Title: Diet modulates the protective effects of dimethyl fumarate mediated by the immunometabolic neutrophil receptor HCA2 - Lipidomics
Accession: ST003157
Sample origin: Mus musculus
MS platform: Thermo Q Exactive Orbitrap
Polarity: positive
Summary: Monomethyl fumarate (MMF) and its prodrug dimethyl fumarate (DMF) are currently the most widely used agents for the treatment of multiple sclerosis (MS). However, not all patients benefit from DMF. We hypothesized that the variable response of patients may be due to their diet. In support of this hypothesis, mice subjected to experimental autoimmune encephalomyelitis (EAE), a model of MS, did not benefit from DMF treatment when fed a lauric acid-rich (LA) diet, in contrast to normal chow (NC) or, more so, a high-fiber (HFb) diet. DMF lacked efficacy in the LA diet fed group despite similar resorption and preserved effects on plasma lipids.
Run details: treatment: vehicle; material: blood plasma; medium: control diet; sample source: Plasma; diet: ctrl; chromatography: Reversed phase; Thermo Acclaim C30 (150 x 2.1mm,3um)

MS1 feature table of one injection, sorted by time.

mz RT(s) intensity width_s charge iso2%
875.3044 312 2.0e5 15 2 -
1138.7276 312 2.0e5 43 - -
536.4070 315 6.3e5 11 1 -
904.6928 315 6.2e5 9 - -
1002.1434 315 4.8e5 43 - -
1001.8933 315 4.6e5 32 2 -
888.0807 315 3.3e5 55 - -
1034.9125 315 3.1e5 27 2 -
1045.9207 315 2.9e5 24 2 -
875.5571 315 2.6e5 38 - -
426.3358 315 2.5e5 7 - -
897.3166 315 2.1e5 25 2 -
1094.7009 315 1.9e5 60 - -
592.4334 317 6.1e5 13 1 -
947.1115 317 5.9e5 48 - -
990.6351 317 3.3e5 32 2 -
1034.6608 317 2.8e5 30 2 -
899.0870 317 2.7e5 51 - -
1023.6537 317 2.6e5 30 2 -
1050.6740 317 2.0e5 36 - -
860.6670 319 6.2e5 9 1 -
991.3883 319 5.3e5 32 - -
1013.1506 319 4.4e5 32 - -
827.5244 319 2.0e5 49 - -
962.6216 319 1.9e5 35 - -
566.4179 321 1.3e6 12 1 -
564.4386 321 1.2e6 14 1 -
1012.8994 321 3.8e5 30 - -
1036.4215 321 3.6e5 30 - -
1047.4273 321 3.1e5 25 - -
1046.1693 321 2.7e5 27 - -
876.5691 321 2.5e5 35 - -
588.3999 321 2.4e5 10 - -
538.4230 323 4.3e6 13 1 5
560.4049 323 6.8e5 11 1 -
816.6410 323 5.9e5 10 - -
494.3605 323 2.2e5 8 - -
1013.9064 325 6.6e5 29 - -
1025.1642 325 5.6e5 31 - -
1047.1769 325 3.6e5 29 - -
843.8022 325 2.7e5 37 - -
865.8156 325 2.3e5 32 - -
1058.4344 325 2.2e5 23 - -
772.6147 327 7.2e5 9 - -
992.3954 327 6.5e5 34 - -
979.8797 327 5.3e5 37 - -
866.0679 327 3.7e5 57 - -
877.0742 327 3.7e5 55 - -
990.8861 329 4.4e5 37 - -
700.4913 329 3.5e5 8 - -
1036.6739 329 3.2e5 60 - -
902.5824 329 2.5e5 72 - -
822.5630 329 2.2e5 9 - -
799.5251 329 2.0e5 36 - -
969.8802 330 9.9e5 39 2 -
1003.1511 330 8.4e5 33 - -
728.5881 330 8.3e5 9 1 -
1002.8998 330 6.8e5 36 2 -
1014.1577 330 6.5e5 31 - -
958.1175 330 6.4e5 46 - -
946.8599 330 5.5e5 46 2 -
924.8473 330 4.6e5 49 - -
968.6216 330 4.1e5 37 2 -
1025.4148 330 4.0e5 31 - -
946.6095 330 3.9e5 46 - -
1014.6596 330 3.6e5 31 - -
924.5956 330 3.6e5 40 2 -
496.3756 330 3.6e5 7 - -
832.7952 330 3.3e5 31 - -
979.6277 330 3.2e5 40 2 -
1025.6662 330 3.1e5 46 - -
821.7891 330 2.9e5 39 - -
510.4514 330 2.7e5 10 - -
790.5596 330 2.7e5 9 - -
788.7695 330 2.5e5 33 - -
843.5521 330 2.4e5 35 - -
876.8208 330 2.4e5 32 - -
1183.7603 330 2.3e5 58 - -
1183.4270 330 2.3e5 52 - -
869.8138 330 2.1e5 39 - -
848.0524 330 2.1e5 50 - -
854.8086 330 2.1e5 32 - -
821.5410 330 2.0e5 33 - -
540.3396 330 2.0e5 7 - -
1025.9173 330 2.0e5 26 - -
991.8933 332 9.4e5 36 1 -
980.8870 332 8.6e5 39 2 -
947.6153 332 7.1e5 41 2 -
991.6414 332 6.1e5 37 2 -
590.4541 332 5.9e5 14 1 -
1014.4084 332 5.9e5 31 - -
957.8664 332 5.4e5 41 2 -
968.8730 332 5.2e5 39 2 -
935.8536 332 4.7e5 44 2 -
810.7826 332 3.3e5 34 - -
1015.9962 332 3.2e5 33 3 -
1030.6708 332 2.8e5 32 3 -
832.5456 332 2.6e5 32 - -
891.5738 332 2.2e5 58 2 -
1198.1014 332 2.2e5 26 - -
788.5187 332 2.1e5 26 - -
766.7566 332 2.0e5 33 - -
985.6390 332 1.9e5 29 - -
1257.8103 332 1.9e5 22 - -
959.1253 334 9.1e5 34 - -
935.6014 334 3.8e5 44 2 -
913.8405 334 3.7e5 40 - -
799.7759 334 3.3e5 36 - -
963.6320 334 3.1e5 30 - -
952.3649 334 2.1e5 21 - -
484.4354 334 2.0e5 8 - -
1243.1356 334 1.9e5 28 - -
936.6084 336 7.2e5 44 2 -
684.5617 336 6.9e5 9 - -
914.0918 336 5.2e5 48 - -
925.3499 336 5.0e5 49 2 -
959.6282 336 4.3e5 44 - -
816.5750 336 4.1e5 33 - -
1003.6557 336 3.8e5 45 - -
903.0854 336 3.6e5 50 2 -
881.0723 336 3.5e5 37 2 -
902.8336 336 3.5e5 51 2 -
904.5963 336 2.9e5 42 - -
891.8272 336 2.9e5 51 - -
1060.3560 336 2.5e5 36 - -
777.7631 336 2.5e5 33 - -
1213.4499 336 2.3e5 37 - -
937.8641 336 2.3e5 28 - -
1243.4701 336 2.1e5 30 - -
1228.4599 338 2.6e5 35 - -
954.6198 338 2.1e5 40 - -
915.1004 341 5.2e5 40 - -
914.3428 341 4.0e5 56 2 -
1001.3209 341 3.7e5 28 3 -
910.5964 341 3.7e5 48 1 -
926.6084 341 3.2e5 44 - -
921.5997 341 2.9e5 52 - -
871.0747 341 2.7e5 46 - -
1229.1301 341 2.0e5 24 - -
859.0600 341 1.9e5 58 - -
1212.4418 341 1.9e5 14 - -
441.2969 343 1.0e6 23 - -
853.6430 343 1.0e6 10 1 -
774.5643 343 8.7e5 28 1 -
926.1061 343 7.0e5 37 - -
937.3641 343 5.6e5 30 - -
904.0944 343 5.6e5 26 - -
903.8417 343 4.9e5 40 2 -
915.3516 343 4.2e5 42 - -
937.6168 343 3.6e5 43 - -
878.3338 343 3.0e5 34 2 -
1139.4006 343 2.4e5 63 - -
870.3167 343 2.3e5 59 2 -
1153.7407 343 2.3e5 47 3 -
932.3576 343 2.1e5 43 - -
844.5565 345 1.1e6 46 2 -
796.5498 345 8.4e5 15 1 -
820.5483 345 7.1e5 15 - -
782.4959 345 6.3e5 10 1 -
892.5825 345 5.2e5 44 2 -
755.5607 345 5.1e5 10 1 -
888.3319 345 4.3e5 51 1 -
800.5777 345 4.1e5 15 - -
838.5594 345 4.1e5 27 - -
818.5891 345 3.4e5 29 - -
910.3447 345 3.3e5 49 2 -
840.5755 345 3.3e5 16 - -
900.0927 345 2.5e5 32 - -
1198.7740 345 2.4e5 40 3 -
817.5783 345 2.0e5 36 - -
776.5793 349 6.1e5 13 - -
942.6190 349 5.9e5 28 3 -
986.6450 349 5.8e5 29 3 -
888.5841 349 4.6e5 50 1 -
971.9700 349 4.2e5 34 3 -
927.9436 349 4.1e5 34 - -
389.9727 349 4.1e5 104 - -
867.0760 349 3.6e5 52 2 -
856.5734 349 3.5e5 25 - -
892.3299 349 3.3e5 54 2 -
1228.7948 349 3.3e5 29 - -
1168.7508 349 3.3e5 32 - -
1081.7064 349 3.1e5 41 - -
1124.7254 349 3.0e5 46 - -
846.5627 349 2.9e5 18 - -
1096.3822 349 2.7e5 37 - -
911.1007 349 2.6e5 46 - -
880.5674 349 2.5e5 43 - -
919.6037 349 2.4e5 28 - -
1228.1250 349 2.3e5 28 - -
889.0889 349 2.3e5 51 2 -
1119.7276 349 2.2e5 23 3 -
1212.7775 349 2.1e5 53 - -
842.5898 349 1.9e5 26 - -
360.3233 351 9.6e6 11 1 -
606.4492 351 5.3e6 13 1 7
321.3149 351 1.9e6 11 - -
628.4313 351 1.5e6 18 1 -
673.5281 351 9.8e5 10 1 -
772.5488 351 8.1e5 25 1 -
855.3125 351 7.9e5 48 1 -
833.0482 351 6.7e5 51 - -
877.5761 351 6.3e5 52 1 -
877.3257 351 5.7e5 56 2 -
957.2946 351 5.7e5 31 3 -
866.3191 351 5.7e5 56 2 -
844.8090 351 5.6e5 50 1 -
899.3385 351 4.5e5 51 2 -
1075.3692 351 4.0e5 49 1 -
893.3379 351 4.0e5 23 - -
1213.7858 351 3.9e5 33 3 -
826.7964 351 3.5e5 27 - -
882.0816 351 3.3e5 38 2 -
457.9603 351 3.2e5 32 - -
309.2782 351 3.1e5 71 - -
1184.0996 351 2.9e5 34 3 -
921.8539 351 2.8e5 46 - -
870.0663 351 2.6e5 57 - -
1090.0440 351 2.5e5 41 3 -
419.3150 351 2.5e5 24 - -
818.0365 351 2.4e5 49 2 -
1091.7213 351 2.2e5 26 - -
1021.9997 351 2.2e5 55 - -
932.1051 351 2.0e5 46 2 -
893.5908 351 2.0e5 93 - -
822.5425 354 7.9e5 32 - -
834.0543 354 7.0e5 27 - -
802.5952 354 5.1e5 18 - -
834.3070 354 4.5e5 26 - -
881.8293 354 3.6e5 46 - -
1066.6951 354 3.4e5 37 - -
898.5902 354 3.4e5 51 3 -
888.8355 354 3.1e5 53 - -
878.0805 354 3.0e5 50 - -
1139.7357 354 2.1e5 62 3 -
794.0293 354 2.1e5 29 2 -
807.0298 354 2.0e5 23 - -
580.4332 356 1.0e7 14 1 6
602.4152 356 2.1e6 12 1 -
833.2995 356 9.7e5 45 2 -
665.4961 356 9.7e5 21 1 -
866.5693 356 6.3e5 52 1 -
1076.0383 356 5.3e5 29 1 -
1060.6933 356 5.0e5 49 1 -
826.5434 356 3.0e5 29 2 -
859.5630 356 2.9e5 56 - -
1080.6997 356 2.5e5 68 3 -
859.3103 356 2.4e5 51 2 -
815.5373 356 2.3e5 21 2 -
848.3045 356 2.1e5 51 2 -
829.0427 356 2.0e5 31 2 -
1105.7230 356 1.9e5 26 - -
811.2864 358 1.0e6 47 1 -
844.3061 358 8.4e5 51 1 -
1061.3631 358 6.5e5 33 1 -
800.0287 358 6.3e5 55 2 -
855.0611 358 5.8e5 57 2 -
844.0546 358 5.6e5 59 - -
855.8157 358 5.2e5 47 2 -
928.2783 358 5.2e5 30 - -
837.5493 358 2.8e5 40 2 -
1110.7219 358 2.7e5 46 - -
848.5539 358 2.6e5 58 2 -
1082.0412 358 2.2e5 28 - -
815.7900 358 2.1e5 12 - -
1125.0609 358 2.1e5 55 3 -
883.9168 358 2.1e5 25 3 -
833.5502 361 9.2e5 45 1 -
1046.0180 361 6.3e5 53 3 -
811.0352 361 5.8e5 59 2 -
823.0475 361 5.5e5 28 1 -
789.7753 361 5.1e5 35 2 -
913.2684 361 3.6e5 29 3 -
1023.0058 361 3.0e5 38 - -
1067.0303 361 2.6e5 38 - -
1095.7103 361 2.6e5 57 3 -
1023.3404 361 2.5e5 24 - -
1077.3814 361 2.0e5 20 - -
1016.6679 363 1.1e6 53 3 -
822.2929 363 9.7e5 49 2 -
800.2800 363 9.4e5 46 2 -
1031.3433 363 8.4e5 39 3 -
1061.0287 363 7.5e5 33 1 25
632.4647 363 6.3e5 14 1 -
822.0417 363 5.9e5 54 - -
789.0222 363 5.5e5 51 2 -
1075.7041 363 5.3e5 31 1 -
756.5053 363 4.9e5 40 - -
778.7691 363 4.7e5 32 2 -
1096.7167 363 2.3e5 33 - -
604.4598 363 2.2e5 9 - -
1091.3854 363 1.9e5 26 - -
822.5638 365 9.7e5 17 1 -
811.7886 365 5.5e5 49 1 -
778.0161 365 4.9e5 30 2 -
745.2474 365 4.3e5 32 - -
767.7624 365 4.0e5 36 - -
1226.8071 365 3.3e5 8 1 -
993.3200 365 3.0e5 45 3 -
1111.0570 365 2.4e5 40 3 -
1037.0091 365 2.3e5 56 3 -
987.3175 367 1.3e6 54 - -
789.2732 367 8.4e5 51 1 -
1081.3709 367 2.7e5 48 - -
804.5571 367 2.0e5 10 - -
1002.9964 368 1.0e6 40 - -
780.5537 368 8.5e5 12 1 -
778.2670 368 7.9e5 45 - -
964.3064 368 3.5e5 36 3 -
978.9813 368 3.3e5 47 3 -
1007.9952 368 3.2e5 45 3 -
475.2969 368 2.7e5 7 - -
1019.3503 368 1.9e5 19 - -
1001.9928 370 1.1e6 48 3 -
1018.0084 370 7.9e5 30 3 -
1009.0016 370 2.0e5 33 - -
987.6524 371 1.9e6 38 - -
767.2605 371 5.9e5 53 1 -
756.2541 371 5.5e5 48 2 -
993.9909 371 2.7e5 38 1 -
733.9899 371 2.4e5 34 2 -
934.6200 373 2.6e5 63 3 -
1022.3342 373 2.3e5 63 3 -
972.6423 374 1.3e6 56 3 -
988.3212 374 1.0e6 36 1 9
1017.6719 374 8.7e5 42 - -
776.5796 374 6.7e5 12 1 -
625.3687 374 5.7e5 9 1 -
767.0091 374 4.0e5 56 2 -
1019.0156 374 4.0e5 19 - -
756.0026 374 3.4e5 58 1 -
978.6452 374 3.4e5 46 - -
661.5279 374 2.8e5 10 1 -
963.9709 374 2.8e5 47 1 -
744.9961 374 2.6e5 67 2 -
920.6168 374 2.4e5 36 - -
806.5722 374 2.3e5 19 - -
598.4316 374 2.1e5 9 - -
723.2343 374 2.1e5 39 2 -
987.9868 376 1.6e6 36 1 13
957.9674 376 1.2e6 49 3 -
1003.3333 376 8.5e5 31 3 -
606.4762 376 4.1e5 10 1 -
734.2408 376 3.4e5 37 2 -
949.2961 376 2.8e5 39 3 -
745.7498 376 2.4e5 36 2 -
757.5147 376 2.0e5 23 - -
943.2921 378 1.3e6 50 3 -
852.5542 378 7.0e5 16 1 -
988.6579 380 9.4e5 33 3 -
725.5595 380 3.0e5 13 1 -
935.2916 380 2.6e5 35 1 -
776.8649 380 2.1e5 16 - -
928.6166 382 1.1e6 59 3 -
585.4124 382 9.3e5 9 1 -
1138.7564 383 1.3e6 9 1 29
1159.6857 383 9.9e5 10 1 33
1143.7110 383 8.7e5 10 1 31
686.1824 383 6.1e5 9 1 45
1358.7792 383 3.0e5 8 1 -
597.4126 383 3.0e5 10 1 -
850.2538 383 2.0e5 10 1 61
774.5647 386 9.6e5 24 1 -
958.9712 386 9.3e5 41 3 -
900.2701 386 4.7e5 43 - -
640.4553 386 2.3e5 8 - -
747.1791 386 2.1e5 18 3 -
944.6326 387 7.7e5 31 3 -
899.2657 387 7.6e5 57 3 -
691.5386 387 6.4e5 12 1 -
752.5233 387 4.5e5 15 1 -
655.4911 387 2.0e5 18 1 -
713.5202 387 2.0e5 9 - -
856.5131 389 5.5e5 9 1 18
885.5947 389 4.0e5 44 - -
626.2155 389 3.2e5 8 1 35
945.6410 389 3.0e5 22 - -
687.5439 389 2.2e5 19 1 -
913.9411 390 9.0e5 58 3 -
576.4656 390 4.1e5 9 1 -
620.4296 390 2.8e5 11 1 -
847.6903 390 2.1e5 11 1 -
620.4653 390 2.1e5 12 1 -
890.9310 390 2.1e5 40 - -
828.5546 393 4.0e6 16 1 -
800.5789 393 6.8e5 30 - -
884.5896 393 6.2e5 70 3 -
915.9552 393 3.5e5 23 - -
592.4704 395 9.8e5 14 1 -
900.6065 395 3.7e5 37 3 -
850.5364 396 5.8e5 16 1 -
594.4497 398 2.3e6 12 1 7
447.3447 398 1.1e6 25 1 -
739.5370 398 8.4e5 9 1 -
616.4318 398 5.1e5 12 1 -
869.9146 398 4.3e5 54 3 -
567.4385 398 3.0e5 14 1 -
855.2390 398 2.8e5 58 - -
703.4877 398 2.0e5 20 - -
717.5551 399 2.6e6 11 1 10
